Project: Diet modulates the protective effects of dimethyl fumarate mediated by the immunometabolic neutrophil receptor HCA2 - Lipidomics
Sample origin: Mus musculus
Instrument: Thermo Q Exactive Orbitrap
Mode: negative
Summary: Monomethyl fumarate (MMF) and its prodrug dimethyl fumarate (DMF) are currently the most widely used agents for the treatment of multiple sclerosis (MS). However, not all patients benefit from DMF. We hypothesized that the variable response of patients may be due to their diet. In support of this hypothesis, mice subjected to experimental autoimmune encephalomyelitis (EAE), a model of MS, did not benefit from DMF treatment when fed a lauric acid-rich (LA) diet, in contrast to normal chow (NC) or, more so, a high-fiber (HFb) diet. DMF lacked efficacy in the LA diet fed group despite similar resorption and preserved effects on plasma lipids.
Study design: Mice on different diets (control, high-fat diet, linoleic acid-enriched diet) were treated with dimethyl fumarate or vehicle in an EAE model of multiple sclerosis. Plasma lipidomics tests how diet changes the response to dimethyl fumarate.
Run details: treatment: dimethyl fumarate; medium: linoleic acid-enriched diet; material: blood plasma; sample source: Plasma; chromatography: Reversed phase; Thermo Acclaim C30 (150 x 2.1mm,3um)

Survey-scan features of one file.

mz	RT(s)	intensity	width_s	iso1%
1151.685	243	1.4e5	20	-
1527.034	245	8.1e5	10	92
1071.659	245	6.7e5	14	61
1820.053	245	4.5e5	22	-
1595.021	245	3.7e5	12	69
1203.739	245	2.9e5	20	-
500.278	245	1.7e5	7	-
565.333	245	1.5e5	6	-
548.296	247	6.6e5	15	29
1296.690	247	4.8e5	23	-
1139.648	247	4.6e5	6	49
662.365	247	2.3e5	7	-
1221.658	247	1.9e5	12	-
868.362	247	1.8e5	22	-
592.323	247	1.7e5	7	-
1254.718	247	1.6e5	6	-
1730.995	247	1.5e5	6	-
680.376	247	1.4e5	7	-
405.189	247	1.3e5	10	-
1217.671	247	1.1e5	7	-
772.325	249	4.8e5	10	35
1364.679	249	2.3e5	7	-
578.383	249	2.2e5	8	41
1207.634	249	1.9e5	7	-
713.130	249	1.9e5	8	66
616.284	249	1.7e5	6	-
694.447	249	1.2e5	8	-
1275.622	249	1.2e5	5	-
935.348	249	1.1e5	6	-
661.172	249	1.1e5	14	-
380.257	249	8.0e4	11	-
638.404	251	4.0e5	8	41
840.313	251	2.7e5	11	36
279.233	251	8.3e4	6	-
816.352	251	7.2e4	8	-
730.354	251	7.0e4	6	-
752.260	251	6.6e4	6	-
830.284	251	5.5e4	9	-
1004.336	251	5.3e4	5	-
395.317	251	5.1e4	8	-
720.313	251	4.3e4	6	-
825.109	252	4.7e5	9	51
908.301	252	2.1e5	8	-
976.288	252	1.3e5	9	40
1044.275	252	9.1e4	9	34
762.296	252	6.7e4	8	-
601.435	252	6.6e4	7	-
661.458	252	5.8e4	18	-
1093.304	252	5.5e4	8	-
884.340	252	4.8e4	11	-
682.150	252	4.6e4	12	-
820.247	252	4.4e4	4	-
1058.292	252	4.0e4	16	-
681.460	252	3.9e4	9	94
441.204	254	3.7e5	7	29
560.373	254	1.1e5	9	31
1013.604	254	9.7e4	8	46
1205.667	254	8.7e4	7	75
797.114	254	8.3e4	7	-
815.080	254	7.3e4	7	-
966.259	254	4.2e4	6	-
817.078	254	3.8e4	7	-
398.234	255	2.8e5	9	26
620.394	255	1.3e5	9	41
655.161	255	1.1e5	6	52
842.099	255	8.9e4	7	47
754.075	255	6.6e4	6	62
752.100	255	4.9e4	6	43
1059.610	255	4.6e4	6	-
681.297	255	4.2e4	6	89
396.219	257	9.1e5	8	30
1106.623	257	3.8e4	5	-
583.258	258	7.1e5	9	38
605.240	258	2.3e5	9	39
627.222	258	1.1e5	7	38
697.480	258	9.7e4	9	30
859.539	258	9.6e4	9	67
649.204	258	7.8e4	7	35
492.347	258	6.1e4	11	27
1286.688	258	5.9e4	11	65
552.369	258	5.5e4	11	-
673.228	258	5.0e4	7	36
637.458	260	5.2e4	9	40
522.323	261	1.5e5	8	30
535.349	261	1.2e5	16	31
1312.705	261	7.8e4	12	74
329.249	261	7.8e4	8	-
419.316	261	4.2e4	23	27
457.084	261	4.2e4	47	33
583.383	262	4.5e5	12	21
724.485	262	2.8e5	11	47
491.324	262	1.9e5	16	28
650.367	262	1.6e5	12	33
718.355	262	1.1e5	12	39
786.342	262	7.8e4	21	38
810.525	262	7.0e4	9	41
854.330	262	6.4e4	19	-
507.349	262	6.3e4	7	-
922.318	262	6.0e4	18	-
990.306	262	4.5e4	19	-
464.316	265	7.8e5	9	24
494.363	265	5.6e5	10	27
463.290	265	5.6e5	9	25
554.384	265	4.5e5	10	30
481.300	265	4.5e5	10	32
981.133	265	1.3e5	9	62
998.123	265	1.2e5	9	48
485.070	265	5.7e4	9	-
971.104	265	5.0e4	9	59
532.303	265	4.9e4	9	-
622.372	265	4.8e4	10	32
297.280	267	1.6e5	14	21
754.155	267	1.0e5	9	62
646.411	267	8.6e4	11	36
727.136	267	7.8e4	9	68
313.079	267	7.2e4	9	-
586.390	267	6.9e4	11	28
737.165	267	6.7e4	8	52
397.333	267	5.5e4	20	25
781.192	267	5.4e4	9	53
325.276	267	5.3e4	14	22
297.048	267	4.9e4	9	-
520.379	267	4.7e4	12	35
524.337	267	4.1e4	9	-
490.332	267	3.8e4	7	-
580.400	267	3.8e4	11	-
281.286	269	8.5e4	11	19
681.486	269	5.3e4	9	43
621.464	269	4.5e4	9	39
1494.785	269	4.2e4	12	93
466.332	270	3.0e5	11	32
722.465	270	1.1e5	14	42
299.260	270	7.4e4	10	16
349.273	270	6.8e4	9	-
444.317	270	5.9e4	9	-
494.327	270	5.2e4	11	26
680.458	270	4.2e4	28	-
1283.646	272	1.6e5	8	62
1348.727	272	6.8e4	8	69
776.517	272	5.2e4	12	71
511.348	272	4.2e4	8	35
763.564	274	4.2e4	9	31
501.316	275	9.8e5	14	32
648.472	275	5.4e5	9	40
694.478	275	2.5e5	8	39
1478.790	275	1.3e5	9	70
423.349	275	9.9e4	21	33
684.449	275	9.1e4	9	45
452.280	275	7.0e4	9	-
569.304	275	5.9e4	12	41
670.449	275	5.6e4	11	43
762.466	275	4.5e4	9	61
692.430	275	4.3e4	8	29
423.328	276	1.5e5	9	32
445.332	276	6.1e4	43	-
679.469	276	6.1e4	15	-
619.448	276	5.2e4	15	34
1267.651	278	8.7e4	9	58
1332.732	280	3.1e5	9	74
1400.720	280	4.9e4	9	66
703.508	280	4.2e4	10	41
485.339	280	3.9e4	10	-
463.290	281	3.5e5	10	33
696.463	281	6.5e4	12	50
665.358	281	4.7e4	24	48
718.447	281	4.5e4	12	38
435.349	281	4.1e4	11	-
655.424	283	2.7e5	10	45
323.221	283	1.0e5	8	-
967.574	283	9.6e4	8	55
1165.688	283	8.6e4	8	85
478.295	283	8.4e4	8	34
340.212	283	7.5e4	11	-
656.888	283	6.8e4	13	-
533.457	283	5.6e4	7	-
534.928	283	5.1e4	12	-
469.331	283	4.3e4	27	-
564.937	283	4.2e4	25	-
605.128	283	3.9e4	8	-
413.365	284	3.7e5	8	29
1249.694	284	3.2e5	11	59
293.176	284	2.0e5	12	-
361.164	284	1.9e5	14	21
520.912	284	1.8e5	8	-
477.306	284	1.7e5	14	28
588.900	284	1.5e5	12	-
632.477	284	1.2e5	8	37
355.159	284	1.1e5	8	-
678.482	284	1.0e5	7	36
871.576	284	9.5e4	7	68
547.959	284	9.0e4	47	25
615.947	284	7.3e4	23	-
931.597	284	7.2e4	11	70
994.595	284	7.0e4	11	60
683.934	284	6.7e4	14	-
255.234	284	6.7e4	7	-
452.924	284	6.3e4	11	-
475.329	284	6.1e4	11	42
751.922	284	5.7e4	11	-
1385.668	284	5.5e4	8	-
602.915	284	5.3e4	16	-
601.413	284	4.6e4	9	-
1129.653	284	4.4e4	12	-
632.926	284	4.0e4	27	-
515.331	286	1.5e5	11	38
1203.689	286	1.4e5	11	53
1317.680	286	7.2e4	9	67
401.164	286	4.8e4	11	-
381.106	286	4.1e4	8	-
391.135	286	4.0e4	9	-
505.337	286	3.7e4	9	-
281.249	288	2.2e5	8	-
663.431	288	1.8e5	5	-
427.179	288	1.5e5	5	31
417.151	288	1.3e5	5	-
349.237	288	1.3e5	10	20
776.477	288	1.1e5	11	38
809.362	288	1.1e5	5	-
366.227	288	1.0e5	10	-
1330.715	288	1.0e5	10	84
867.394	288	9.9e4	5	-
407.122	288	9.5e4	5	-
573.111	288	9.3e4	8	-
947.593	288	8.9e4	9	58
378.154	288	8.5e4	14	-
653.403	288	8.3e4	8	-
381.175	288	6.1e4	10	-
409.119	288	5.3e4	5	-
419.148	288	3.9e4	5	-
411.207	288	3.8e4	8	-
622.411	290	3.6e5	11	35
562.389	290	3.1e5	12	32
664.383	290	1.7e5	10	36
441.089	290	1.3e5	17	41
732.370	290	1.3e5	10	34
1265.634	290	1.1e5	10	65
929.581	290	1.1e5	8	69
729.180	290	7.8e4	6	45
868.346	290	5.7e4	12	41
690.399	290	4.8e4	12	-
1004.321	290	3.8e4	10	-
606.415	292	9.0e5	12	36
663.474	292	8.3e5	11	33
603.452	292	7.7e5	11	34
734.425	292	1.9e5	10	43
701.528	292	1.5e5	8	-
802.413	292	1.4e5	10	34
1233.698	292	1.3e5	7	80
731.462	292	1.1e5	10	34
734.505	292	1.1e5	10	45
870.400	292	9.4e4	10	39
311.296	292	8.5e4	11	-
938.388	292	7.7e4	11	-
799.449	292	7.0e4	11	-
1006.375	292	6.7e4	10	-
800.359	292	6.7e4	10	-
867.435	292	6.1e4	10	39
936.335	292	5.8e4	12	21
1074.363	292	5.3e4	8	-
1187.693	292	5.2e4	7	56
935.425	292	5.0e4	12	45
1476.772	292	3.9e4	14	90
1041.635	294	7.1e4	7	51
689.489	296	5.8e5	13	45
629.467	296	4.2e5	15	38
958.571	296	1.9e5	9	-
825.465	296	4.5e4	7	-
315.041	300	3.8e5	17	-
578.321	300	3.1e5	16	-
475.379	300	1.9e5	7	-
603.391	300	1.9e5	7	-
447.348	300	1.3e5	42	-
465.270	301	9.1e5	13	-
465.331	301	6.3e5	13	-
465.277	301	5.9e5	13	-
523.263	301	5.7e5	15	33
425.364	301	5.2e5	16	35
1225.546	301	3.7e5	8	-
595.262	301	3.2e5	13	-
1167.515	301	2.8e5	8	-
1099.529	301	2.2e5	8	-
1320.582	301	2.2e5	8	-
341.999	301	1.8e5	13	-
311.168	301	1.2e5	14	-
751.269	301	9.3e4	13	-
1420.912	304	8.5e5	8	55
611.235	304	8.3e5	10	33
1509.878	304	7.7e5	8	95
491.320	304	7.2e5	11	36
1157.560	304	6.5e5	13	73
1930.180	304	5.7e5	8	-
832.289	304	5.5e5	13	44
1577.865	304	3.4e5	8	92
747.209	304	3.1e5	13	-
1031.540	304	3.0e5	8	-
601.206	304	2.6e5	8	-
815.197	304	2.5e5	15	65
300.005	304	1.9e5	10	-
693.238	304	1.9e5	11	-
968.265	304	1.6e5	16	-
1079.543	304	1.6e5	8	-
465.033	304	1.4e5	13	-
465.569	304	1.4e5	8	-
407.353	304	1.3e5	15	-
1009.207	304	1.3e5	15	-
659.238	304	1.2e5	13	-
591.250	304	1.2e5	13	-
449.364	304	9.7e4	33	-
669.267	306	8.4e5	13	36
577.318	306	6.5e5	15	-
737.254	306	5.2e5	15	40
679.222	306	4.5e5	13	-
1232.683	306	2.5e5	7	-
1293.534	306	2.0e5	8	-
900.277	306	1.8e5	13	-
325.184	306	1.3e5	27	-
883.185	306	1.3e5	15	-
727.226	306	1.1e5	15	-
344.005	306	9.9e4	13	-
778.531	307	4.8e5	13	71
805.243	307	3.9e5	15	34
873.231	307	1.6e5	15	-
752.515	310	5.8e5	16	-
617.467	312	2.7e5	10	30
665.489	312	1.6e5	9	42
605.468	312	1.5e5	9	-
720.520	312	1.0e5	19	-
951.578	314	9.5e5	10	64
978.597	314	4.3e5	8	63
677.488	314	3.4e5	9	46
709.515	314	1.5e5	10	-
1029.595	314	8.0e4	7	-
547.958	314	7.3e4	18	-
1023.624	314	6.3e4	12	-
471.346	314	4.3e4	7	-
683.934	314	4.2e4	27	-
1005.633	316	8.4e4	8	86
649.494	316	8.3e4	10	50
969.519	316	6.7e4	7	-
550.352	316	5.7e4	8	-
868.567	316	4.5e4	9	-
598.854	316	4.1e4	8	-
576.345	317	2.3e5	12	32
1311.674	317	1.8e5	9	91
566.364	317	1.7e5	14	42
576.431	317	7.8e4	7	-
644.332	317	7.8e4	11	-
712.320	317	7.7e4	10	-
451.380	317	6.0e4	29	40
822.559	317	5.9e4	9	-
1216.690	317	5.1e4	9	-
748.521	317	4.0e4	10	-
576.405	317	3.9e4	14	-
602.915	317	3.8e4	17	-
467.321	319	9.6e5	9	35
722.506	319	5.7e5	12	43
534.373	319	2.9e5	13	38
535.309	319	9.5e4	9	36
636.426	319	6.3e4	7	-
780.307	319	5.9e4	12	-
602.360	319	5.6e4	13	-
721.523	319	4.8e4	16	-
479.321	321	7.4e5	7	33
676.502	321	6.4e5	10	41
1506.819	321	1.7e5	10	75
712.479	321	1.5e5	7	-
790.494	321	1.1e5	11	-
550.389	321	7.4e4	10	28
610.410	321	6.5e4	12	36
547.309	321	6.5e4	10	-
739.498	321	5.0e4	8	-
620.458	321	4.7e4	9	-
1574.810	321	4.6e4	5	-
592.379	321	4.3e4	13	-
858.482	321	3.7e4	7	-
707.500	323	1.1e5	12	-
548.410	323	1.1e5	12	29
472.347	323	1.0e5	8	-
608.432	323	8.0e4	13	40
1328.736	323	8.0e4	8	70
647.479	323	7.1e4	12	50
518.362	323	5.7e4	10	29
552.368	323	4.4e4	10	-
522.394	324	2.4e5	11	23
492.347	324	2.3e5	10	36
582.416	324	1.6e5	13	35
422.308	324	9.3e4	7	30
446.332	324	6.2e4	7	24
689.442	324	5.1e4	13	60
1295.681	324	4.6e4	9	-
509.332	327	2.6e5	9	33
1360.763	327	1.1e5	9	84
394.891	329	3.7e4	27	-
480.311	330	7.6e4	9	-
698.480	330	6.8e4	9	40
501.396	330	5.3e4	21	-
708.491	330	4.0e4	7	47
494.363	332	2.1e5	11	27
660.508	332	2.1e5	11	41
706.514	332	1.7e5	9	35
